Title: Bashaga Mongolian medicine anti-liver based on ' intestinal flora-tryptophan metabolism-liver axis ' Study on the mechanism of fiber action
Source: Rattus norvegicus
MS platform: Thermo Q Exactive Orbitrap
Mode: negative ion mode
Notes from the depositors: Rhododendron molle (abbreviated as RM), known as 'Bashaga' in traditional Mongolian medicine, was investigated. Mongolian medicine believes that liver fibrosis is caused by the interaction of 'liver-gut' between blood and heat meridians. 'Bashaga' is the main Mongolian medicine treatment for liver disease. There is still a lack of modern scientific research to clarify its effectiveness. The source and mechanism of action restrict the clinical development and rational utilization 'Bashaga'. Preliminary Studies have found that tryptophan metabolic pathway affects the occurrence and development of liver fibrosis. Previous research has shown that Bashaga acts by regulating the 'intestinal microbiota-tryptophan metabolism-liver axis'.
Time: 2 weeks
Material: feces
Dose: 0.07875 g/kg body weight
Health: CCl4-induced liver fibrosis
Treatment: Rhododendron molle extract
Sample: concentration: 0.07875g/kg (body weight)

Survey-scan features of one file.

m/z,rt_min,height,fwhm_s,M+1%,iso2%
383.1893,10.85,2.3e5,11,-,-
360.1165,10.85,1.9e5,6,-,-
509.0550,10.85,1.9e5,6,-,-
439.2787,10.85,1.7e5,15,-,-
353.9541,10.85,1.7e5,26,-,-
285.9668,10.85,1.4e5,41,-,-
473.3636,10.85,1.3e5,21,-,-
209.0660,10.85,1.3e5,24,-,-
495.3147,10.85,1.2e5,24,-,-
461.3265,10.85,1.0e5,6,-,-
265.9506,10.85,1.0e5,39,-,-
193.0862,10.85,9.0e4,32,-,-
469.2572,10.85,8.0e4,30,-,-
382.1764,10.85,7.3e4,9,-,-
509.3299,10.85,6.1e4,9,-,-
265.0564,10.85,4.1e4,36,-,-
323.9089,10.85,4.0e4,24,-,-
321.2195,10.85,3.7e4,17,-,-
126.9038,10.89,1.8e5,39,-,-
178.8391,10.89,1.0e5,17,-,-
429.1582,10.89,1.0e5,13,-,-
333.9380,10.89,9.3e4,88,-,-
279.0095,10.89,9.0e4,34,-,-
566.2761,10.89,8.1e4,15,-,-
465.2678,10.89,7.6e4,36,-,-
236.9605,10.89,3.3e4,51,-,-
471.3307,10.89,3.0e4,64,-,-
455.3161,10.92,4.6e5,9,31,-
659.5565,10.92,1.1e5,11,-,-
306.9188,10.92,3.0e4,13,-,-
142.9231,10.92,2.8e4,22,-,-
248.9602,10.96,4.5e5,17,-,-
299.2590,10.96,3.7e5,17,-,-
398.1317,10.96,3.7e5,9,-,-
195.9967,10.96,3.4e5,39,-,-
316.9477,10.96,2.6e5,15,-,-
301.0329,10.96,2.5e5,17,-,-
115.9155,10.96,2.5e5,41,-,-
395.1528,10.96,2.4e5,9,-,-
781.3047,10.96,2.4e5,11,-,-
180.9721,10.96,2.2e5,17,-,-
181.0708,10.96,2.2e5,69,-,-
589.4469,10.96,2.2e5,54,-,-
188.9488,10.96,2.0e5,13,-,-
231.9312,10.96,1.7e5,94,-,-
187.9409,10.96,1.6e5,15,-,-
583.3843,10.96,1.6e5,13,25,-
237.0612,10.96,1.4e5,28,-,-
671.4366,10.96,1.3e5,17,-,-
130.9278,10.96,1.2e5,19,-,-
384.9351,10.96,1.2e5,19,-,-
715.4638,10.96,1.2e5,13,-,-
356.0470,10.96,1.2e5,22,-,-
328.0520,10.96,1.1e5,11,-,-
471.3477,10.96,1.1e5,17,-,-
627.4107,10.96,1.0e5,13,-,-
263.9850,10.96,9.5e4,24,-,-
452.9222,10.96,8.3e4,11,-,-
439.2516,10.96,8.1e4,11,-,-
216.9439,10.96,7.3e4,30,-,-
421.9416,10.96,4.0e4,26,-,-
300.0572,10.96,3.4e4,11,-,-
235.1004,10.96,3.2e4,32,-,-
455.2104,10.99,4.8e5,11,-,-
549.3638,10.99,4.7e5,9,-,-
429.1945,10.99,3.9e5,13,-,-
483.2417,10.99,3.1e5,15,-,-
115.9151,10.99,2.8e5,19,-,-
521.2939,10.99,2.4e5,24,-,-
467.2834,10.99,2.3e5,32,-,-
194.9050,10.99,2.1e5,58,-,-
176.8424,10.99,2.1e5,36,-,-
458.2943,10.99,1.7e5,9,-,-
689.5349,10.99,1.7e5,11,-,-
329.0280,10.99,1.7e5,22,-,-
197.9624,10.99,1.3e5,24,-,-
160.9344,10.99,1.2e5,19,-,-
748.9301,10.99,1.2e5,13,-,-
506.2907,10.99,1.1e5,19,-,-
609.4719,10.99,1.1e5,17,-,-
116.9608,10.99,8.5e4,45,-,-
481.4263,10.99,7.4e4,24,-,-
504.2755,10.99,5.8e4,21,-,-
303.0299,10.99,4.0e4,19,-,-
492.3442,10.99,3.7e4,30,-,-
273.0383,10.99,3.6e4,24,-,-
539.3584,10.99,3.4e4,15,-,-
346.9966,10.99,3.3e4,32,-,-
331.0248,10.99,3.2e4,24,-,-
302.9568,10.99,3.1e4,32,-,-
202.9282,10.99,2.6e4,24,-,-
457.3171,11.03,2.1e5,15,37,-
543.3305,11.03,1.9e5,13,-,-
500.3099,11.03,1.2e5,6,-,-
350.9281,11.03,8.7e4,39,-,-
137.0093,11.03,8.0e4,24,-,-
495.2785,11.03,7.4e4,15,-,-
523.3086,11.03,7.2e4,13,-,-
120.8954,11.03,7.0e4,11,-,-
463.3433,11.03,5.2e4,15,-,-
353.2006,11.03,3.8e4,19,-,-
115.8867,11.07,1.2e5,24,-,-
463.3794,11.07,9.7e4,13,-,-
467.3275,11.07,8.7e4,9,-,-
180.9995,11.07,7.0e4,22,-,-
116.8941,11.07,6.3e4,47,-,-
117.0180,11.07,3.4e4,41,-,-
399.1840,11.10,1.8e5,19,-,-
150.8885,11.10,1.1e5,24,-,-
381.1739,11.10,9.7e4,13,-,-
447.3458,11.10,8.8e4,24,-,-
587.4307,11.10,6.7e4,34,-,-
149.0093,11.10,5.5e4,36,-,-
387.9340,11.10,3.1e4,15,-,-
417.3373,11.14,4.7e5,21,-,-
437.2364,11.14,1.7e5,11,-,-
409.3323,11.14,1.6e5,11,-,-
180.8392,11.14,9.4e4,32,-,-
185.9680,11.14,7.2e4,17,-,-
128.9273,11.14,6.9e4,26,-,-
128.0341,11.14,5.6e4,34,-,-
116.9316,11.17,1.3e5,15,-,-
370.9442,11.17,6.8e4,39,-,-
462.3669,11.17,4.9e4,13,-,-
115.9055,11.17,4.2e4,26,-,-
591.4626,11.21,4.6e5,30,39,-
499.3091,11.21,2.5e5,28,-,-
367.1579,11.21,2.2e5,19,-,-
412.2889,11.21,1.9e5,13,-,-
479.2835,11.21,1.7e5,47,-,-
223.8404,11.21,7.7e4,36,-,-
295.9225,11.21,7.5e4,13,-,-
613.4441,11.21,6.7e4,30,-,-
174.0011,11.21,6.7e4,32,-,-
512.2139,11.21,6.3e4,11,-,-
214.9528,11.21,6.1e4,13,-,-
304.9372,11.21,5.9e4,24,-,-
367.9180,11.21,5.7e4,13,-,-
376.8532,11.21,2.8e4,15,-,-
505.2990,11.21,2.7e4,21,-,-
367.2641,11.24,1.0e5,6,-,-
535.2729,11.24,8.8e4,11,-,-
121.9428,11.24,8.0e4,11,-,-
363.9874,11.24,5.9e4,17,-,-
285.8411,11.24,5.3e4,26,-,-
313.2385,11.28,3.0e5,9,-,-
332.9319,11.28,1.1e5,45,-,-
115.9537,11.28,7.9e4,30,-,-
157.0107,11.28,5.9e4,30,-,-
567.4627,11.32,4.8e5,9,-,-
417.3372,11.35,5.6e5,11,-,-
463.3428,11.35,2.9e5,9,-,-
517.2624,11.35,2.6e5,13,-,-
543.3357,11.35,1.4e5,13,-,-
602.2401,11.35,1.0e5,9,-,-
408.7906,11.35,5.8e4,15,-,-
353.2153,11.35,5.6e4,13,-,-
512.3128,11.39,1.7e5,13,-,-
323.8131,11.39,8.6e4,23,-,-
495.2786,11.39,6.2e4,21,-,-
353.2004,11.39,5.1e4,17,-,-
220.8457,11.39,4.8e4,15,-,-
271.9789,11.39,4.8e4,11,-,-
480.2423,11.42,1.6e5,19,31,-
310.8417,11.42,1.0e5,41,-,-
443.3148,11.42,8.2e4,6,-,-
218.8244,11.42,5.7e4,32,-,-
199.9110,11.42,5.0e4,19,-,-
297.9653,11.42,4.8e4,6,-,-
244.8483,11.42,4.1e4,34,-,-
764.9004,11.42,2.8e4,11,-,-
468.2418,11.46,5.6e5,19,30,-
222.8402,11.46,3.5e5,32,-,-
198.8636,11.46,2.2e5,32,-,-
453.2946,11.46,2.1e5,11,-,-
314.8785,11.46,1.3e5,21,-,-
371.8611,11.46,9.1e4,26,-,-
269.2121,11.46,4.9e4,19,-,-
201.8583,11.50,4.4e5,32,-,-
153.8675,11.50,1.3e5,32,-,-
202.8566,11.50,1.1e5,30,-,-
155.8645,11.50,1.0e5,28,-,-
286.8837,11.50,7.5e4,19,-,-
299.2588,11.57,3.9e5,11,18,-
530.3093,11.57,3.6e5,9,-,-
513.3193,11.57,2.9e5,9,-,-
490.1510,11.57,2.0e5,6,-,-
497.2939,11.57,1.6e5,17,22,-
195.8102,11.57,7.8e4,6,-,-
200.9540,11.57,7.7e4,19,-,-
171.8303,11.57,7.6e4,13,-,-
134.8516,11.57,4.0e4,41,-,-
232.7924,11.57,4.0e4,9,-,-
480.2871,11.57,3.1e4,24,-,-
511.3095,11.60,5.6e5,24,-,-
467.2834,11.60,4.4e5,9,-,-
535.2731,11.60,4.3e5,9,-,-
138.8889,11.60,4.2e5,9,-,-
136.8619,11.60,2.9e5,13,-,-
236.8166,11.60,2.8e5,21,-,-
194.9050,11.60,2.8e5,9,-,-
178.8427,11.60,2.5e5,34,-,-
589.4470,11.60,2.5e5,21,-,-
235.8197,11.60,2.2e5,28,-,-
119.9457,11.60,2.2e5,96,-,-
118.8983,11.60,2.2e5,9,-,-
461.3596,11.60,2.1e5,6,-,-
435.3477,11.60,2.1e5,9,-,-
169.8329,11.60,2.1e5,15,-,-
481.2980,11.60,2.1e5,9,-,-
327.1266,11.60,1.8e5,9,-,-
598.5164,11.60,1.8e5,17,-,-
150.8885,11.60,1.5e5,15,-,-
553.3203,11.60,1.5e5,6,-,-
367.1580,11.60,1.4e5,6,-,-
455.2465,11.60,1.3e5,15,-,-
691.3869,11.60,1.2e5,6,-,-
483.2782,11.60,1.2e5,11,-,-
197.8071,11.60,1.2e5,11,-,-
689.3702,11.60,1.1e5,9,-,-
116.9317,11.60,1.1e5,17,-,-
120.8953,11.60,1.1e5,13,-,-
355.3217,11.60,1.1e5,9,-,-
186.9106,11.60,9.9e4,17,-,-
232.8250,11.60,9.7e4,15,-,-
253.7936,11.60,9.3e4,24,-,-
227.9061,11.60,8.4e4,11,-,-
183.9335,11.60,4.4e4,17,-,-
485.3479,11.60,3.0e4,11,-,-
374.8796,11.60,2.8e4,28,-,-
115.9152,11.64,3.1e5,36,-,-
216.8798,11.64,2.4e5,34,-,-
176.8424,11.64,1.9e5,32,-,-
513.2942,11.64,1.5e5,9,-,-
643.5259,11.64,1.3e5,9,-,-
600.5202,11.64,1.2e5,13,-,-
160.9344,11.64,1.1e5,17,-,-
178.8392,11.64,9.7e4,13,-,-
187.9409,11.64,9.1e4,19,-,-
129.0181,11.64,8.3e4,15,-,-
314.8343,11.64,5.5e4,43,-,-
153.0043,11.64,4.5e4,56,-,-
138.8589,11.64,3.6e4,17,-,-
180.9722,11.64,3.5e4,17,-,-
506.2912,11.64,3.3e4,36,-,-
142.9229,11.64,3.2e4,21,-,-
353.1635,11.67,4.8e5,9,-,-
115.9237,11.67,4.2e5,47,-,-
102.9306,11.67,3.3e5,41,-,-
166.0216,11.67,2.6e5,32,-,-
411.3842,11.67,2.4e5,26,22,-
491.3129,11.67,2.1e5,13,-,-
115.8858,11.67,1.7e5,30,-,-
569.2860,11.67,1.7e5,11,-,-
167.8357,11.67,1.6e5,15,-,-
340.2030,11.67,1.6e5,41,-,-
188.9488,11.67,1.5e5,30,-,-
523.0706,11.67,1.5e5,9,-,-
615.4947,11.67,1.4e5,11,-,-
136.0252,11.67,1.3e5,30,-,-
479.3099,11.67,1.3e5,19,-,-
180.8396,11.67,1.1e5,13,-,-
329.0280,11.67,8.9e4,11,-,-
115.9263,11.67,8.2e4,21,-,-
259.9502,11.67,7.7e4,26,-,-
122.0315,11.67,3.8e4,32,-,-
507.3145,11.71,2.5e5,23,32,-
218.8760,11.71,1.6e5,15,-,-
590.4501,11.71,1.1e5,17,-,-
425.2578,11.71,7.3e4,17,-,-
198.8499,11.71,3.1e4,23,-,-
445.3683,11.74,1.4e5,8,-,-
550.2817,11.74,8.3e4,21,-,-
158.9380,11.74,7.2e4,19,-,-
483.2419,11.74,3.3e4,17,-,-
482.3486,11.78,5.1e5,8,-,-
457.3283,11.78,4.4e5,17,40,-
465.3583,11.78,4.2e5,8,-,-
519.2779,11.78,3.5e5,8,-,-
455.3295,11.78,3.2e5,8,-,-
202.8565,11.78,1.4e5,11,-,-
199.8502,11.78,1.0e5,75,-,-
365.1789,11.78,9.8e4,13,-,-
499.3639,11.78,9.3e4,15,-,-
416.3165,11.78,2.9e4,13,-,-
495.2605,11.82,3.4e5,19,-,-
417.3372,11.82,1.8e5,13,-,-
613.4434,11.82,7.7e4,17,-,-
745.5460,11.82,3.5e4,17,-,-
379.1792,11.85,5.0e5,13,-,-
467.2834,11.85,2.4e5,17,-,-
115.9526,11.85,1.6e5,47,-,-
762.5333,11.85,1.4e5,34,30,-
757.6310,11.85,1.3e5,11,-,-
549.0863,11.85,9.2e4,6,-,-
270.7780,11.85,8.5e4,21,-,-
128.9273,11.85,8.2e4,24,-,-
134.9205,11.85,7.4e4,26,-,-
397.1687,11.85,6.6e4,13,-,-
200.8509,11.85,2.7e4,45,-,-
407.2469,11.85,2.7e4,43,-,-
133.9224,11.89,2.5e5,43,-,-
521.2577,11.89,1.7e5,13,-,-
248.9215,11.89,1.5e5,41,-,-
371.8610,11.89,1.0e5,24,-,-
202.9283,11.89,9.6e4,26,-,-
631.5256,11.89,9.5e4,11,-,-
194.8549,11.89,8.9e4,28,-,-
717.5979,11.89,6.0e4,19,-,-
163.0251,11.89,3.7e4,30,-,-
245.0024,11.89,3.5e4,13,-,-
137.0093,11.92,2.6e5,47,-,-
525.3254,11.92,2.6e5,11,34,-
327.2538,11.92,1.9e5,11,-,-
115.9250,11.92,1.5e5,79,-,-
400.1475,11.92,1.2e5,11,-,-
204.9313,11.92,1.2e5,17,-,-
382.3323,11.92,1.1e5,9,-,-
196.8525,11.92,8.6e4,26,-,-
456.8384,11.92,8.2e4,17,-,-
100.9245,11.92,7.9e4,15,-,-
661.5354,11.92,4.0e4,9,-,-
115.9106,11.92,4.0e4,28,-,-
557.4558,11.92,3.1e4,17,-,-
356.0469,11.96,2.0e5,15,-,-
328.0519,11.96,1.9e5,17,-,-
397.3685,11.96,1.0e5,15,-,-
216.9441,11.96,1.0e5,9,-,-
588.4665,11.96,9.8e4,38,-,-
193.0862,11.96,9.2e4,13,-,-
468.2855,11.96,8.7e4,15,-,-
764.9010,11.96,4.3e4,26,-,-
115.9056,11.96,3.1e4,36,-,-
115.9227,11.99,2.8e5,54,-,-
177.9076,11.99,1.1e5,13,-,-
367.9180,11.99,1.1e5,13,-,-
365.2364,11.99,1.0e5,26,-,-
457.3684,11.99,9.8e4,15,-,-
218.8244,11.99,3.1e4,13,-,-
165.9156,11.99,2.7e4,22,-,-
162.9127,12.03,5.3e5,56,13,-
477.3252,12.03,2.2e5,51,36,-
449.2938,12.03,7.9e4,11,-,-
505.3562,12.03,6.5e4,36,-,-
272.7756,12.03,3.3e4,34,-,-
463.3101,12.03,2.9e4,17,-,-
557.3137,12.03,2.6e4,15,-,-
593.4780,12.07,2.4e5,11,51,-
394.1515,12.07,2.4e5,19,-,-
592.4660,12.07,1.5e5,37,-,-
180.8413,12.07,6.6e4,15,-,-
377.1613,12.07,6.2e4,11,-,-
200.8854,12.07,5.8e4,15,-,-
479.1291,12.07,5.2e4,15,-,-
141.9226,12.10,4.7e5,73,-,-
369.1734,12.10,2.0e5,21,-,-
517.0564,12.10,1.5e5,9,-,-
515.0590,12.10,1.2e5,9,-,-
654.4579,12.10,1.2e5,15,-,-
475.3424,12.10,1.0e5,13,-,-
596.2874,12.10,6.7e4,11,-,-
469.2842,12.10,5.0e4,11,-,-
480.2869,12.10,4.6e4,21,-,-
183.9159,12.10,2.9e4,43,-,-
499.3099,12.14,2.6e5,32,-,-
656.4722,12.14,5.1e4,11,-,-
425.3635,12.17,4.7e5,11,27,-
407.1892,12.17,2.8e5,11,-,-
441.9337,12.17,6.1e4,11,-,-
215.8163,12.17,4.4e4,39,-,-
564.1062,12.17,2.6e4,13,-,-
617.5103,12.21,3.8e5,19,44,11
525.2885,12.21,2.2e5,13,41,-
643.5259,12.21,1.3e5,13,-,-
482.3104,12.21,1.3e5,9,-,-
536.3564,12.21,6.9e4,9,-,-
603.4949,12.21,6.4e4,13,-,-
451.3790,12.25,3.8e5,15,31,-
551.3042,12.25,2.6e5,13,39,-
904.8538,12.25,2.0e5,13,-,-
906.8509,12.25,1.6e5,17,-,-
908.8477,12.25,1.3e5,13,-,-
902.8575,12.25,1.3e5,9,-,-
341.2693,12.25,1.2e5,11,-,-
614.9523,12.25,1.1e5,19,-,-
589.4796,12.25,7.6e4,9,-,-
383.1893,12.25,7.4e4,24,-,-
136.9689,12.25,4.1e4,19,-,-
500.3130,12.28,8.0e4,17,-,-
575.4639,12.32,2.9e5,15,36,-
227.8298,12.32,5.3e4,17,-,-
423.3479,12.35,2.0e5,11,-,-
523.2731,12.35,1.3e5,11,-,-
521.2571,12.35,1.1e5,11,-,-
241.8987,12.35,6.8e4,13,-,-
469.2624,12.35,6.6e4,6,-,-
558.4726,12.35,5.5e4,9,-,-
174.0010,12.35,4.9e4,15,-,-
495.3143,12.35,4.7e4,17,-,-
713.6048,12.35,4.6e4,13,-,-
